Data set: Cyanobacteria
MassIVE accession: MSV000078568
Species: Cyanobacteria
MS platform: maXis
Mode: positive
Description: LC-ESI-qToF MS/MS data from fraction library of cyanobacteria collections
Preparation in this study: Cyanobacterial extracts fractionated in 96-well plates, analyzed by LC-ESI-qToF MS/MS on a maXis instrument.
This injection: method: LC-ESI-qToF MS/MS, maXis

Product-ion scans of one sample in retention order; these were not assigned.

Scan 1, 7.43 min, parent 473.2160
20-100%:
385.0388	435.0026	437.0018	438.0052	438.9994	440.0041	470.9814	471.3306
0-20%:
155.0018	187.1432	200.9667	241.0726	242.0653	255.1689	269.2476	271.3084	325.1531	336.9731	337.1087	351.2306	391.1577	411.2630	417.2770	430.3394	440.9920	464.4743	470.0787	471.2744

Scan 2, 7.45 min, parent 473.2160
20-100%:
435.0076	437.0020	438.0031	439.0031	470.9839
0-20%:
132.0848	191.0451	194.1101	200.0653	200.9500	247.0546	268.3248	275.1272	307.2730	338.0410	339.1980	351.2795	360.8886	381.0516	398.0187	399.0248	400.1263	404.0814	415.2437	430.0065	433.1209	436.0049	441.0051

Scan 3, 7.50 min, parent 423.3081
20-100%:
387.1192	389.1148
0-20%:
108.9611	117.0719	122.1440	137.1564	139.0480	157.0372	161.1177	170.0968	177.1015	207.0455	220.9262	222.1862	246.0409	277.2100	279.2245	285.1406	288.9235	305.1540	331.2304	356.1739	374.8811	386.0780	388.1284	390.1160	391.1104	406.1623

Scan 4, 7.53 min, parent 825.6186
20-100%:
387.1196	388.1221	389.1160	423.0967	425.0935
0-20%:
156.0612	390.1183	391.1110	423.1588	424.1018	426.0952	427.0929	428.0906	429.0884	448.0637	450.0548	453.0949	466.0405	515.2828	823.4859

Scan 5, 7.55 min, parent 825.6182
20-100%:
387.1181	389.1172	423.0954	425.0937	427.0905
0-20%:
321.1685	337.2290	339.2160	354.8610	363.9251	388.1216	390.1147	391.1127	392.1241	398.9053	418.0783	424.0992	427.1432	448.0778	490.7939	495.0809	529.1102	561.2375	563.7527	627.3005	638.7847	782.2543	823.2014

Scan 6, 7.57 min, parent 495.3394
20-100%:
238.0724	288.9175	289.9184	439.2884	444.1039	445.1113	446.0992	448.0992	459.1118	466.0433	493.0979
0-20%:
131.0851	139.0295	141.0568	191.0259	236.0466	263.9944	280.1700	350.9104	362.9361	373.1308	400.9706	432.0712	434.1002	435.2244	447.0957	460.8127	467.0471

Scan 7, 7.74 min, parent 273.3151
20-100%:
212.2096	229.2151	230.2191
0-20%:
94.0680	101.0576	104.0782	105.0732	110.1066	111.1194	114.1326	117.0915	118.1055	123.1181	128.1650	132.1090	164.0814	167.1490	189.7876	191.1772	192.1824	209.1871	211.2093	213.2091	215.0495	231.2201	248.2267	253.2278	271.3285

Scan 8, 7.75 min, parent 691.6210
20-100%:
132.0825	170.0997	224.0411	267.1820	273.1778	363.2312	370.0739	397.1349	441.0135	441.1180	443.2267	465.0974	490.1377	545.2211	595.2632	599.2249	601.2347	612.2082	617.2309	630.2303	639.2883	645.2338	659.2536	661.2595	662.2730	673.2532	674.2817	689.3076

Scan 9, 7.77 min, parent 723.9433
20-100%:
267.1633	273.1777	274.1796	285.1707	303.1798	472.9954	474.9911	476.9913	495.3715	513.3785
0-20%:
167.0355	175.1131	286.1714	318.2083	437.0220	439.4888	473.2419	474.0150	475.9987	496.3752	497.3778	601.3409	660.3887	720.4075	720.5090	721.3143	721.4539	721.4922

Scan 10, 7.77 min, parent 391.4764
20-100%:
121.1017	132.9572	267.1617	285.1732	289.1696	303.1811	309.1627	316.3051	331.1847	345.1729	364.1829	389.2612
0-20%:
217.1111	247.2314	263.1670	268.1634	307.1782	311.1982	321.1361	326.1994	333.1196	342.2421	347.2554	380.0340	389.1962	389.2311	389.3022

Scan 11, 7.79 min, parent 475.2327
20-100%:
437.0198	438.0202	439.0185	440.0229	441.0163
0-20%:
104.0618	229.2140	247.0576	249.0738	257.1941	266.2016	267.1624	275.2068	275.7089	285.1723	303.1870	362.2921	371.2926	380.8145	415.1461	431.4384	442.0207	443.0154	447.0970	472.1021	472.9964	473.1084	473.3427

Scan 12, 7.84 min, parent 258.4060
20-100%:
256.2615
0-20%:
91.0547	136.0098	158.1586	162.9684	177.0457	177.1595	185.0557	189.1572	233.0522	238.1771

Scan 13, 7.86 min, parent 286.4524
20-100%:
143.0818	181.0151	209.1118	220.9272	267.1652	267.1976	268.2948	284.2958

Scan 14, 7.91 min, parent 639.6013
20-100%:
193.1212	226.9526	233.1464	234.1196	234.2232	259.1347	303.1288	345.0452	369.1932	392.8079	402.2656	419.2136	433.8796	456.1452	472.1383	492.0371	521.2029	526.0748	532.2540	551.2319	552.3163	560.3839	568.4578	579.2645	602.2730	611.2458	623.3192	637.2887

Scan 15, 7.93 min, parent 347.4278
20-100%:
130.0367	196.0020	214.0988	232.0418	232.0997	235.1692	236.1333	246.0532	253.2081	258.9457	261.0794	268.9536	278.2410	278.8985	279.0913	285.1739	290.1482	292.0187	299.9328	300.8881	300.9123	307.2618	310.1880	326.0934	344.3691	345.1384	345.1745	345.2337

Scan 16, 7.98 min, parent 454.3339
20-100%:
418.1303	419.1370	420.1286	452.2958
0-20%:
159.1189	188.1001	208.2127	210.0860	241.1564	285.1410	296.1618	344.1707	376.1078	376.9920	380.1472	387.0215	388.8595	397.1350	401.7200	410.3119	416.0794	417.3020	419.7444	421.2540	422.1165	437.3275	451.2977	452.0949

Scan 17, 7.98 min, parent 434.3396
20-100%:
126.0516	146.0989	167.0445	172.0724	338.1369	351.1416	370.1442	374.1174	375.1166	376.1175	390.1240	396.1492	398.1447	406.1292	414.1227	416.1010	432.1237
0-20%:
95.0451	110.0586	132.0770	142.0227	158.1090	231.0644	315.1638	328.1399	357.3433	379.1231	388.1078

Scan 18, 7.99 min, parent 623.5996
20-100%:
561.2480	562.2548
0-20%:
174.0303	226.9483	247.1662	287.0830	288.0075	347.1819	415.1181	493.2262	502.2286	506.2633	516.8977	517.2490	521.2405	523.2276	529.2435	533.2490	534.2172	535.2760	536.2656	543.0743	543.2535	563.2524	564.2601	565.2473	565.7346	567.4633

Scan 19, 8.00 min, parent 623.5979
20-100%:
561.2520	562.2512	563.2615
0-20%:
169.0399	268.9803	300.7749	417.8549	461.2269	465.1441	473.1953	487.2551	506.2632	512.0460	516.2510	517.2578	518.2711	524.0744	533.2578	534.2557	545.2186	562.4937	564.2626	565.2715	573.2475	577.2934	579.2982	605.2819	621.2087

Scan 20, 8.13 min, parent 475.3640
20-100%:
247.0739	249.0707	448.1135	450.1094	473.1229
0-20%:
107.0844	109.0738	141.0466	143.0614	155.0711	173.9958	176.9977	222.0793	248.0803	251.0676	343.0479	345.0484	347.0513	404.0810	405.0788	406.0715	439.0168	446.1193	447.1200	449.1237	449.1942	452.1100	473.4935

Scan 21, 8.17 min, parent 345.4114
20-100%:
158.0562	199.1177	213.8806	243.9325	246.8655	259.1287	263.0767	263.2284	267.0938	275.0344	277.1735	278.8854	283.8618	286.1208	287.1128	300.1881	305.1382	308.1346	323.1290	343.1667	343.2220

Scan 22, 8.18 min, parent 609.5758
20-100%:
220.8328	475.2107	477.2214	485.2246	486.2043	488.2490	489.1940	493.2271	499.2055	503.2419	513.2232	515.2404	516.2554	517.2277	521.2183	522.2590	531.2393	533.2406	549.2513	550.2507	551.2496	552.2679	559.2311	578.3159	591.2621	592.2630	593.2635	606.6958

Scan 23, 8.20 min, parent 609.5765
20-100%:
476.2225	485.2343	486.2082	503.2457	504.2186	515.2455	516.2509	517.2321	521.2212	531.2393	532.2459	549.2510	550.2548	551.2609	559.2372	560.2347	591.2623	592.2620
0-20%:
461.1983	477.2249	488.2151	499.2142	501.2271	505.2421	513.2219	519.2350	521.2625	522.2659

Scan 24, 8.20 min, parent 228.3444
20-100%:
100.9355	128.0748	145.1170	145.9247	146.9951	147.0892	167.1437	172.0279	176.1231	181.9589	186.9545	190.1192	209.9848

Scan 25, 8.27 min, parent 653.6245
20-100%:
216.9147	436.1457	543.8943	551.2215	579.2559	624.6566	651.1714
0-20%:
195.2032	225.0276	226.9518	285.1506	297.2375	306.1887	375.2433	377.2232	423.1912	446.9031	449.1015	473.7569	479.2094	506.2265	515.7980	520.2498	538.2570	553.2725	580.2604	605.3536	610.2345

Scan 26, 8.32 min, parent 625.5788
20-100%:
97.0611	156.0959	216.0274	296.1814	345.2352	420.2226	424.8899	448.2621	451.2107	452.2190	464.2581	465.2264	466.2320	476.2672	492.2161	493.2606	503.2456	505.2251	521.2549	523.2311	534.2154	538.2567	547.2250	556.0067	565.2454	566.2501	592.8414	607.2521

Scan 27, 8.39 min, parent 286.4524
20-100%:
220.9317	225.2153	243.2304	244.2325	262.2415	268.2983	284.2916	284.3295
0-20%:
56.9207	62.9320	108.9092	116.1051	122.0539	127.1465	144.1072	163.0328	175.2132	183.2091	207.1400	218.0092	218.9386	230.8947	243.1252	245.2391	246.1096	261.2407	266.7589	284.7274

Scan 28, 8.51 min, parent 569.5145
20-100%:
120.9858	129.0721	138.0294	183.1419	196.2058	222.1122	226.9511	228.2298	231.0219	289.8539	294.9438	300.1298	301.1406	320.3027	331.3900	362.9246	366.0996	379.8831	426.1932	430.9090	466.2215	467.5371	502.8883	517.2501	535.5834	537.2926	566.3732	567.3301

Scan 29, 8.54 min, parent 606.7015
20-100%:
485.2309	531.2376	532.2383	549.2460	550.2582	559.2330	560.2443	577.2420	591.2628	592.2609
0-20%:
220.0532	262.1419	294.1210	381.1335	473.8875	475.2212	476.2207	477.2600	486.2387	500.2176	512.7124	513.2251	515.2437	535.2359	551.2615	578.2393	593.2664	603.4041

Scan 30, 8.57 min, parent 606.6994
20-100%:
132.9873	142.9584	189.0865	203.0285	270.3166	277.2169	278.1055	279.0454	353.2588	477.2243	494.2695	504.2311	509.7837	519.2344	521.2540	531.2277	532.2513	551.2551	559.2509	560.2290	563.0494	563.1816	563.2620	563.3139	591.2595	592.2821	602.7773	603.3719
